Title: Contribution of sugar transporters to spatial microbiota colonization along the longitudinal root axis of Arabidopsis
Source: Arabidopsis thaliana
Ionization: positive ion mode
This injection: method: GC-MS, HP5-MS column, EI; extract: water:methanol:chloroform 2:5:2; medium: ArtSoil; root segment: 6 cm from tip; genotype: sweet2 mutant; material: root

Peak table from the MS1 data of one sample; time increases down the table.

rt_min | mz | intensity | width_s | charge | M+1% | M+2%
19.51 | 246.1 | 5.3e3 | 2 | - | - | -
19.51 | 232.1 | 5.0e3 | 2 | - | - | -
19.51 | 345.1 | 2.8e3 | 2 | - | - | -
19.51 | 128.0 | 2.5e3 | 2 | - | - | -
19.51 | 355.1 | 2.2e3 | 2 | 1 | 31 | 25
19.51 | 157.0 | 1.7e3 | 2 | - | - | -
19.51 | 247.0 | 1.6e3 | 2 | - | - | -
19.51 | 116.0 | 1.5e3 | 2 | - | - | -
19.51 | 157.9 | 1.5e3 | 1 | - | - | -
19.51 | 218.1 | 6.4e3 | 2 | - | - | -
19.51 | 345.2 | 2.6e3 | 2 | - | - | -
19.51 | 219.0 | 2.3e3 | 2 | - | - | -
19.51 | 273.1 | 1.8e3 | 2 | 1 | 32 | 16
19.51 | 373.1 | 1.8e3 | 2 | 1 | 41 | -
19.51 | 70.0 | 1.7e3 | 4 | - | - | -
19.51 | 260.0 | 1.6e3 | 1 | 1 | 20 | 15
19.51 | 233.1 | 1.5e3 | 2 | - | - | -
19.51 | 346.1 | 1.4e3 | 2 | - | - | -
19.51 | 258.0 | 1.4e3 | 1 | - | - | -
19.58 | 132.0 | 2.5e3 | 2 | - | - | -
19.58 | 397.3 | 2.2e3 | 1 | - | - | -
19.58 | 145.1 | 2.0e3 | 2 | - | - | -
19.59 | 117.0 | 4.1e3 | 3 | - | - | -
19.59 | 289.0 | 1.3e3 | 2 | 1 | 30 | 28
19.60 | 361.2 | 3.3e3 | 2 | 1 | 35 | 27
19.67 | 204.1 | 3.3e3 | 2 | - | - | -
19.76 | 129.0 | 5.7e3 | 5 | - | - | -
19.77 | 201.0 | 1.4e3 | 2 | - | - | -
19.95 | 87.0 | 3.4e3 | 3 | - | - | -
19.95 | 83.0 | 3.2e3 | 2 | - | - | -
19.95 | 61.0 | 1.7e3 | 4 | - | - | -
19.96 | 241.1 | 1.1e4 | 2 | - | - | -
19.96 | 233.1 | 1.1e4 | 2 | - | - | -
19.96 | 101.0 | 9.5e3 | 2 | - | - | -
19.96 | 183.0 | 9.4e3 | 2 | 1 | 22 | -
19.96 | 142.1 | 8.2e3 | 2 | - | - | -
19.96 | 145.0 | 8.2e3 | 2 | - | - | -
19.96 | 113.0 | 7.0e3 | 2 | - | - | -
19.96 | 109.0 | 6.8e3 | 2 | 1 | 14 | -
19.96 | 89.0 | 6.8e3 | 2 | - | - | -
